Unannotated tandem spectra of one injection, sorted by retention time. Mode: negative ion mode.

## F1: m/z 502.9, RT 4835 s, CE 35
BIG PEAKS: 442.8	444.9
MID-SIZE PEAKS: 258.9	260.9	316.8	318.9	443.8	445.9	447.0
SMALL PEAKS: 280.8	282.6	317.9	319.9	321.0	456.7	458.8

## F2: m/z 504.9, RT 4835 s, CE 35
BIG PEAKS: 318.8	444.7	446.7
MID-SIZE PEAKS: 260.9	320.8	445.8	447.7
SMALL PEAKS: 258.8	262.9	280.9	282.8	316.9	319.8	458.8	460.7

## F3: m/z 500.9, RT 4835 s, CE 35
BIG PEAKS: 316.7	442.8
MID-SIZE PEAKS: 258.9	443.9	444.8	456.7
SMALL PEAKS: 272.9	280.8	317.8	318.8

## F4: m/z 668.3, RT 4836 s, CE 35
BIG PEAKS: 262.1	447.0	608.7	609.7	610.8
MID-SIZE PEAKS: 202.2	270.1	307.0	405.0	448.1	465.2	611.9	626.3	627.2
SMALL PEAKS: 304.9	306.1	402.0	406.1	409.8	420.9	449.3	466.2	504.8	524.9	593.5	607.6	622.4	624.0	624.6	653.2

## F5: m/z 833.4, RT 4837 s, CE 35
BIG PEAKS: 599.3
MID-SIZE PEAKS: 589.8	600.3
SMALL PEAKS: 504.8	590.9	591.9	772.9	774.0	775.1	787.6

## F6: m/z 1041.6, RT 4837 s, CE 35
BIG PEAKS: 631.2	857.2
SMALL PEAKS: 404.1	452.2	545.2	587.3	850.7

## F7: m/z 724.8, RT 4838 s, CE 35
BIG PEAKS: 664.6	666.7
MID-SIZE PEAKS: 502.7	504.8	665.7	667.8	668.8
SMALL PEAKS: 500.8	501.8	503.9	506.0	506.8

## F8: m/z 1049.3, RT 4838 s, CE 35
BIG PEAKS: 668.2	710.0
MID-SIZE PEAKS: 507.0	524.8	625.6	669.1	727.7
SMALL PEAKS: 321.9	405.1	422.6	465.1	711.0	728.5

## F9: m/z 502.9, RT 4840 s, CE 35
BIG PEAKS: 442.7	444.8
MID-SIZE PEAKS: 258.8	260.9	316.8	318.8	444.0	445.7	458.8
SMALL PEAKS: 280.9	282.8	317.9	319.9	447.0	456.7

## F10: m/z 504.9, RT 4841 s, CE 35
BIG PEAKS: 318.9	444.8	446.8
MID-SIZE PEAKS: 260.7	320.8	445.7	447.8	458.8
SMALL PEAKS: 258.9	262.8	281.0	282.9	316.8	319.8	448.9	460.0	460.7	461.6

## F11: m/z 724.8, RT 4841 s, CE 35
BIG PEAKS: 504.8	664.7	666.7
MID-SIZE PEAKS: 502.7	503.8	666.0	667.7	668.7
SMALL PEAKS: 500.8	501.8	505.8	506.8

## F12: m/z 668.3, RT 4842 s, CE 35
BIG PEAKS: 262.0	447.0	608.7	610.7
MID-SIZE PEAKS: 405.1	448.0	465.1	609.7	611.8	626.1	627.1
SMALL PEAKS: 202.1	244.0	263.0	304.1	307.1	321.5	403.8	406.1	444.4	445.0	538.9	600.7	622.8	624.4

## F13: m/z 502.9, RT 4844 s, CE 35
BIG PEAKS: 442.8	444.7
MID-SIZE PEAKS: 258.9	261.0	316.8	318.8	443.9	445.7
SMALL PEAKS: 280.9	282.9	317.9	446.8	456.8	457.8	458.7

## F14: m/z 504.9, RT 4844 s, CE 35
BIG PEAKS: 318.8	444.8	446.8
MID-SIZE PEAKS: 260.9	320.8	445.8	447.8	458.8
SMALL PEAKS: 262.9	280.9	282.8	316.9	319.8	459.9	460.7

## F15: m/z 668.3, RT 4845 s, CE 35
BIG PEAKS: 262.0	447.1	608.7	610.7	611.8
MID-SIZE PEAKS: 202.1	405.1	465.0	609.8	626.3
SMALL PEAKS: 219.6	244.2	263.0	303.9	305.0	399.0	446.4	448.0	449.0	466.2	477.8	504.7	622.7	624.1	625.6	627.3

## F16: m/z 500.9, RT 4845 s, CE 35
BIG PEAKS: 316.8	442.8
MID-SIZE PEAKS: 258.9	443.7	444.8
SMALL PEAKS: 280.9	317.7	318.9	456.8

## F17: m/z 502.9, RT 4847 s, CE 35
BIG PEAKS: 442.8	444.8
MID-SIZE PEAKS: 258.8	260.8	316.8	318.9	445.8	446.9
SMALL PEAKS: 280.8	282.9	319.9	443.8	456.8	458.1	458.8

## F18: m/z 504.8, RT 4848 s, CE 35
BIG PEAKS: 318.8	444.8	446.8
MID-SIZE PEAKS: 260.9	320.8	446.0	447.8
SMALL PEAKS: 258.8	262.9	280.9	283.0	316.8	320.0	458.8	460.8

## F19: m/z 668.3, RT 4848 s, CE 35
BIG PEAKS: 262.0	447.1	608.7	610.7
MID-SIZE PEAKS: 201.8	405.1	465.1	609.7	611.7	626.1
SMALL PEAKS: 243.9	263.0	304.0	322.0	387.1	445.3	446.4	448.0	466.1	477.7	600.6	623.0	627.1

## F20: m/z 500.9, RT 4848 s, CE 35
BIG PEAKS: 316.8	442.8
MID-SIZE PEAKS: 258.8	443.8	444.8
SMALL PEAKS: 281.0	317.9	318.9	456.8

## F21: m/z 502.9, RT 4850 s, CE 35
BIG PEAKS: 442.8	444.8
MID-SIZE PEAKS: 258.8	260.8	316.9	318.8	444.1	445.8	446.9
SMALL PEAKS: 280.9	282.9	318.0	456.8	458.1	458.9	459.7

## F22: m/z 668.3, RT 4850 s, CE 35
BIG PEAKS: 262.0	447.0	608.7	610.7
MID-SIZE PEAKS: 202.0	405.2	448.0	465.1	609.7	611.7	626.2
SMALL PEAKS: 263.0	276.2	304.0	305.0	306.9	366.0	398.9	403.9	406.2	424.7	442.8	444.8	448.9	449.6	466.2	477.7	504.7	552.7	627.2	650.1

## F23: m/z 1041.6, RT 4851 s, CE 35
BIG PEAKS: 631.2	857.3
SMALL PEAKS: 545.2	587.2	1024.1

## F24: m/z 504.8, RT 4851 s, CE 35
BIG PEAKS: 318.8	444.8	446.8
MID-SIZE PEAKS: 260.9	320.8	445.8	447.7	458.8
SMALL PEAKS: 262.8	280.8	282.9	316.7	319.9	460.7

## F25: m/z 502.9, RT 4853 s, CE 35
BIG PEAKS: 442.9	444.8
MID-SIZE PEAKS: 258.8	260.8	316.9	318.8	444.1	445.7	446.7	458.7
SMALL PEAKS: 280.9	282.9	456.8

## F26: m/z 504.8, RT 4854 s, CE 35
BIG PEAKS: 318.8	444.8	446.8
MID-SIZE PEAKS: 260.9	320.8	445.8	447.8	458.8
SMALL PEAKS: 258.9	262.9	281.0	282.9	316.8	319.7	448.9	460.7

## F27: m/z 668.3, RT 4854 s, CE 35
BIG PEAKS: 262.1	447.0	608.7	609.8	610.8	611.7
MID-SIZE PEAKS: 202.1	405.1	448.1	464.9	607.9	622.7
SMALL PEAKS: 244.0	263.0	275.4	302.7	303.8	305.0	401.9	404.3	420.1	429.0	445.1	448.8	466.2	477.9	479.2	480.2	506.8	598.7	623.8	624.6	626.2	627.1	648.8	651.3

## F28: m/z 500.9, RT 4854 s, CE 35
BIG PEAKS: 442.7
MID-SIZE PEAKS: 258.9	316.7	443.7	444.9	456.9
SMALL PEAKS: 260.9	280.8	317.7	318.7	457.9

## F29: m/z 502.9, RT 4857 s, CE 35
BIG PEAKS: 442.8	444.7
MID-SIZE PEAKS: 258.8	260.7	316.8	318.8	443.8	445.8	458.8
SMALL PEAKS: 280.8	282.9	320.1	446.9	456.8

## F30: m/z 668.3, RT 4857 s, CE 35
BIG PEAKS: 262.1	446.9	608.7	610.8	611.8
MID-SIZE PEAKS: 202.0	244.1	306.9	322.1	405.1	448.1	465.0	609.9	626.1
SMALL PEAKS: 255.7	263.1	304.0	305.0	357.0	399.2	403.9	427.0	444.9	458.9	466.3	477.9	502.7	504.9	578.4	598.8	622.5	624.1	625.1	627.1	640.0

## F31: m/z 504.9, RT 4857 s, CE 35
BIG PEAKS: 318.8	444.8	446.8
MID-SIZE PEAKS: 260.9	320.8	446.0	447.9	458.7
SMALL PEAKS: 258.9	262.8	280.9	282.9	316.8	319.8	460.8

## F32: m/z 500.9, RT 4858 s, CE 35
BIG PEAKS: 316.8	442.7
MID-SIZE PEAKS: 258.9	443.8	444.9
SMALL PEAKS: 280.7	317.8	318.8	456.9

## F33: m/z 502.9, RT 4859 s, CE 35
BIG PEAKS: 442.8	444.8
MID-SIZE PEAKS: 258.9	260.9	316.9	318.8	444.1	445.7
SMALL PEAKS: 280.8	282.8	317.9	319.9	446.8	456.7	458.8	459.8

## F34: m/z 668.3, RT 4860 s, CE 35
BIG PEAKS: 261.9	447.1	608.6	609.7	610.7
MID-SIZE PEAKS: 405.1	448.1	465.1	611.6	626.1
SMALL PEAKS: 202.0	244.1	262.9	303.8	305.0	321.8	446.1	466.1	504.8	505.8	506.9	598.6	621.9	622.8	623.8	627.1	649.9

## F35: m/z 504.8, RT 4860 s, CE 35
BIG PEAKS: 318.8	444.8	446.8
MID-SIZE PEAKS: 260.8	320.9	446.0	447.8	458.9
SMALL PEAKS: 258.9	262.7	282.7	316.8	319.8	448.8	460.8

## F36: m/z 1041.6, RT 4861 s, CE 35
BIG PEAKS: 631.2	857.2
SMALL PEAKS: 404.2	587.2

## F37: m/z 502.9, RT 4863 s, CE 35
BIG PEAKS: 442.8	444.8
MID-SIZE PEAKS: 258.8	316.8	318.8	443.9	445.8	458.8
SMALL PEAKS: 260.9	280.9	282.8	318.1	446.8	456.8

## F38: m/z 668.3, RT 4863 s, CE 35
BIG PEAKS: 262.2	447.0	608.6	610.7
MID-SIZE PEAKS: 405.1	448.2	465.2	609.8	611.8	626.1
SMALL PEAKS: 202.2	244.1	263.1	304.1	305.0	306.9	399.1	444.8	506.8	598.6	624.0	627.3

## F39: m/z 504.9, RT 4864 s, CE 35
BIG PEAKS: 318.8	444.8	446.8
MID-SIZE PEAKS: 260.8	320.9	445.8	447.7
SMALL PEAKS: 262.8	282.9	316.9	319.8	448.8	458.9	459.7	460.8

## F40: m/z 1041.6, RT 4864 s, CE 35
BIG PEAKS: 631.1	857.3
SMALL PEAKS: 545.2	797.1	997.5

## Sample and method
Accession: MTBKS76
